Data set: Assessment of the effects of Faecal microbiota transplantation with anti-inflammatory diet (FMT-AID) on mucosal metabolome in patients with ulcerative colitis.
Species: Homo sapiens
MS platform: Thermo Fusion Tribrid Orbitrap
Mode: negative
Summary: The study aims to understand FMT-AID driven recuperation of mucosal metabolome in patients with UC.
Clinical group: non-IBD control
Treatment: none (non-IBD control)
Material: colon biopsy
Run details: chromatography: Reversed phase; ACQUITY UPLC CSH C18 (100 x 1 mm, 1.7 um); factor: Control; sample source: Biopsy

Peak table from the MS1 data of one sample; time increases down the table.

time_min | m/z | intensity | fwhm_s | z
7.78 | 250.0333 | 1.0e5 | 9 | -
7.78 | 119.0500 | 7.3e4 | 9 | -
7.78 | 223.0142 | 4.5e4 | 9 | -
7.78 | 301.0307 | 2.8e4 | 9 | -
7.78 | 232.0001 | 2.3e4 | 61 | -
7.78 | 264.9809 | 2.1e4 | 9 | -
7.78 | 309.9783 | 2.0e4 | 7 | -
7.78 | 248.9783 | 1.7e4 | 7 | -
7.78 | 295.0137 | 1.5e4 | 7 | -
7.78 | 205.1080 | 1.4e4 | 10 | -
7.78 | 364.1881 | 1.3e4 | 18 | -
7.81 | 204.0665 | 2.3e5 | 9 | -
7.81 | 616.3320 | 1.8e5 | 10 | 1
7.81 | 358.1987 | 2.3e4 | 16 | -
7.81 | 272.0541 | 2.1e4 | 9 | -
7.81 | 342.2401 | 2.0e4 | 9 | -
7.81 | 462.0674 | 1.9e4 | 222 | -
7.81 | 538.2889 | 1.6e4 | 7 | -
7.84 | 345.1558 | 7.5e4 | 12 | -
7.84 | 660.2993 | 3.5e4 | 5 | -
7.84 | 276.1276 | 3.1e4 | 9 | -
7.84 | 391.1990 | 2.1e4 | 14 | -
7.84 | 360.0662 | 1.4e4 | 14 | -
7.87 | 220.0302 | 1.3e5 | 12 | 1
7.87 | 301.9533 | 7.5e4 | 11 | -
7.87 | 363.9534 | 6.4e4 | 11 | -
7.87 | 491.9805 | 5.1e4 | 9 | -
7.87 | 317.9477 | 4.5e4 | 9 | -
7.87 | 413.9358 | 4.3e4 | 9 | -
7.87 | 272.9506 | 3.4e4 | 9 | -
7.87 | 209.0017 | 3.1e4 | 10 | -
7.87 | 403.9070 | 2.9e4 | 9 | -
7.87 | 353.9244 | 2.9e4 | 9 | -
7.87 | 318.9557 | 2.3e4 | 9 | -
7.87 | 427.2567 | 2.2e4 | 7 | -
7.87 | 427.9515 | 1.9e4 | 10 | -
7.87 | 349.9740 | 1.7e4 | 10 | -
7.87 | 335.0000 | 1.6e4 | 9 | -
7.87 | 541.1481 | 1.5e4 | 75 | -
7.90 | 144.0453 | 2.0e5 | 9 | -
